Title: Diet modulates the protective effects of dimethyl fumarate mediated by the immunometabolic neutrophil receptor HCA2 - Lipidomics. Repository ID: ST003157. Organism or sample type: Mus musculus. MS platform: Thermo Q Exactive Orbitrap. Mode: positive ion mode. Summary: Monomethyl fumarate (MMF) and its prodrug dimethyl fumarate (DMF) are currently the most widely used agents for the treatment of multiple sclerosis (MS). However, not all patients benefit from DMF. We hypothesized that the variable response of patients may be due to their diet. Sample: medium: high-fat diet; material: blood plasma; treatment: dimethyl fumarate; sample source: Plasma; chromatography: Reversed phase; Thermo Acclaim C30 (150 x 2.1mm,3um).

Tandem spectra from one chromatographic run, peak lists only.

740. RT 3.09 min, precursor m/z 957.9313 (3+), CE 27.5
239.148 6% / 283.177 5% /
307.264 9% / 309.279 100% /
310.283 13% / 327.203 5% /
371.228 4% / 419.228 4% /
507.284 5% / 2693.643 4%

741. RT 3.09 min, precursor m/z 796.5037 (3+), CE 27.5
175.097 5% / 177.112 19% /
195.123 5% / 199.098 4% /
239.150 6% / 283.175 5% /
283.264 7% / 309.280 100% /
310.282 12% / 327.203 5% /
331.177 5%

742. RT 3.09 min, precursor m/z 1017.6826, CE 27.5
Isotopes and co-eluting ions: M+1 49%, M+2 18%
104.107 24% / 184.074 100% /
478.331 4% / 496.341 15% /
522.357 5%

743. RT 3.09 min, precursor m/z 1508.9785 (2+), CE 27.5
459.250 57% / 510.357 4% /
518.324 100% / 1013.658 13%

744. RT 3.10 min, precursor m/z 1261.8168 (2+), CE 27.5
459.250 80% / 460.253 11% /
518.324 100% / 519.327 19% /
1013.660 9%

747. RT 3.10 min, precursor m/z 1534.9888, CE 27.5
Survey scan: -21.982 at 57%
127.808 6% / 146.982 25% /
161.505 6% / 198.091 7% /
339.290 15% / 385.109 8% /
459.250 100% / 485.266 55% /
518.324 98% / 519.325 9% /
544.339 49% / 575.842 7% /
1245.558 9%

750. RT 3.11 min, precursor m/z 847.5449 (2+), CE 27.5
121.320 6% / 133.086 99% /
137.060 10% / 142.843 6% /
149.396 7% / 155.070 11% /
177.112 31% / 181.141 9% /
283.264 60% / 284.268 23% /
307.264 100% / 309.281 22% /
354.427 9% / 448.099 11% /
459.680 10% / 560.055 11% /
758.465 12% / 778.509 11%

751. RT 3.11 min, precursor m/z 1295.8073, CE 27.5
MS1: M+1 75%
91.948 18% / 91.955 22% /
104.107 100% / 133.086 20% /
241.784 8% / 242.221 7% /
309.280 37% / 368.111 8% /
459.250 74% / 460.246 12% /
518.324 55% / 519.328 10% /
883.596 8%

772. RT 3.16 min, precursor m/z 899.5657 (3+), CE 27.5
239.149 5% / 283.176 5% /
309.280 100% / 310.283 14% /
327.202 5% / 371.230 4%

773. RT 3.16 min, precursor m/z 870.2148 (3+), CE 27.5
239.150 5% / 283.175 7% /
287.150 4% / 307.264 6% /
309.279 100% / 310.283 15% /
327.202 5%

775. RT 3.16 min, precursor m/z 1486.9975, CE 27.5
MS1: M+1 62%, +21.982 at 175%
104.107 60% / 184.074 70% /
478.331 18% / 496.341 100%

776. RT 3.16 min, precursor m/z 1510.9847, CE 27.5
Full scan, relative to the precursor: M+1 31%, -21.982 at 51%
104.107 100% / 105.111 11% /
146.982 6% / 459.249 67% /
460.253 37% / 461.256 9% /
518.323 52% / 519.327 34% /
520.329 9%

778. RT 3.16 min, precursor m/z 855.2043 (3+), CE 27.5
177.113 17% / 283.176 5% /
309.279 100% / 310.283 15% /
327.202 5%

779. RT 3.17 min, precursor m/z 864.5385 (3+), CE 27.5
184.073 5% / 239.149 4% /
283.178 6% / 309.280 100% /
310.282 19% / 327.202 5% /
496.342 5%

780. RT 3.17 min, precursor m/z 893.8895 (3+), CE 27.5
239.149 7% / 283.175 8% /
309.279 100% / 309.315 7% /
310.284 17% / 327.201 5% /
600.908 4% / 2641.555 5%

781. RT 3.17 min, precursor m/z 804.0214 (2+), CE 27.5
113.060 11% / 133.086 100% /
145.104 8% / 171.665 8% /
177.112 31% / 181.758 11% /
227.602 10% / 253.640 10% /
283.264 22% / 297.035 11% /
307.263 82% / 308.267 19% /
309.280 49% / 581.786 14% /
690.388 14% / 783.749 14% /
791.160 16% / 814.438 16%

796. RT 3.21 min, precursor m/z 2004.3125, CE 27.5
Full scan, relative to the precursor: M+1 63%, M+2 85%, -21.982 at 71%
152.479 4% / 181.626 5% /
212.288 5% / 276.563 5% /
332.898 6% / 387.034 6% /
413.414 6% / 459.250 83% /
460.257 8% / 510.358 7% /
518.326 100% / 519.328 15% /
693.631 7% / 896.563 8% /
958.582 7% / 1001.622 7% /
1043.548 7% / 1796.949 9%

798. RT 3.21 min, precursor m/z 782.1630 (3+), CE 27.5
175.097 4% / 177.112 18% /
239.149 4% / 243.123 6% /
283.177 8% / 283.265 6% /
287.149 5% / 307.264 10% /
308.267 5% / 309.279 100% /
310.284 16% / 327.202 5% /
331.175 4% / 371.229 5%

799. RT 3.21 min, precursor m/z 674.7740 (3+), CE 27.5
177.112 18% / 184.074 29% /
195.124 4% / 221.138 5% /
241.853 4% / 283.265 23% /
309.279 100% / 310.283 18% /
487.559 5% / 570.341 5% /
584.661 6% / 852.223 6%

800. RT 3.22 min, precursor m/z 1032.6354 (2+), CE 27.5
151.243 9% / 158.039 8% /
177.112 15% / 184.074 100% /
217.260 9% / 309.280 30% /
314.742 10% / 437.318 11% /
459.251 11% / 478.229 14% /
478.333 21% / 496.342 36% /
522.359 16% / 523.365 12% /
537.302 19% / 550.263 13% /
969.924 15% / 1333.524 15%

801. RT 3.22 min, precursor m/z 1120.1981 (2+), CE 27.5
157.106 6% / 177.113 16% /
184.074 8% / 246.761 8% /
302.492 9% / 309.280 100% /
310.283 14% / 313.586 9% /
388.116 9% / 483.288 9% /
485.604 9% / 514.622 10% /
516.204 9% / 590.208 11% /
1038.642 12% / 1319.523 12% /
1634.204 12%

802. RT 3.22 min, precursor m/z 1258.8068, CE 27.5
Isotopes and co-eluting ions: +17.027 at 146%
91.953 24% / 104.107 100% /
155.061 8% / 281.837 9% /
351.886 8% / 364.065 9%

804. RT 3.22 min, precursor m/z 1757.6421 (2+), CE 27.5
257.342 19% / 325.371 22% /
459.251 56% / 518.325 100% /
582.096 27% / 687.943 27% /
1107.786 33% / 1514.495 30% /
3077.742 35%

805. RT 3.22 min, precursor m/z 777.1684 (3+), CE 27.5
177.113 15% / 283.177 4% /
309.279 100% / 310.283 19%

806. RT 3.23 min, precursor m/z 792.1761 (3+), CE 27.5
175.097 7% / 177.112 18% /
283.176 5% / 283.263 8% /
309.279 100% / 310.282 26% /
311.288 4% / 498.895 4% /
1110.224 6%

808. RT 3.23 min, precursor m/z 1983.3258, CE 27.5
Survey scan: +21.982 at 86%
184.075 58% / 320.477 18% /
356.898 23% / 459.251 38% /
496.341 100% / 556.092 24% /
578.687 25% / 885.024 27% /
1088.772 29% / 1289.058 37%

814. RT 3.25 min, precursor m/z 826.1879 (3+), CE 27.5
177.113 17% / 221.139 4% /
239.150 5% / 283.176 7% /
307.264 7% / 309.280 100% /
310.283 15% / 327.203 5% /
419.230 4%

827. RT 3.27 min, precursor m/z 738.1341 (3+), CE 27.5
177.112 28% / 182.565 9% /
307.264 11% / 309.279 100% /
310.282 18% / 870.473 13% /
933.806 15% / 1393.132 14% /
1890.024 17%

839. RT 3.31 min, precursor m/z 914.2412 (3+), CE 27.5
239.150 6% / 283.176 6% /
309.280 100% / 310.283 10% /
327.203 7% / 331.177 4% /
371.229 5%

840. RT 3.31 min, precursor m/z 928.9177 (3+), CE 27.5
211.677 4% / 283.176 5% /
309.280 100% / 310.283 19% /
1057.544 6% / 2164.365 7%
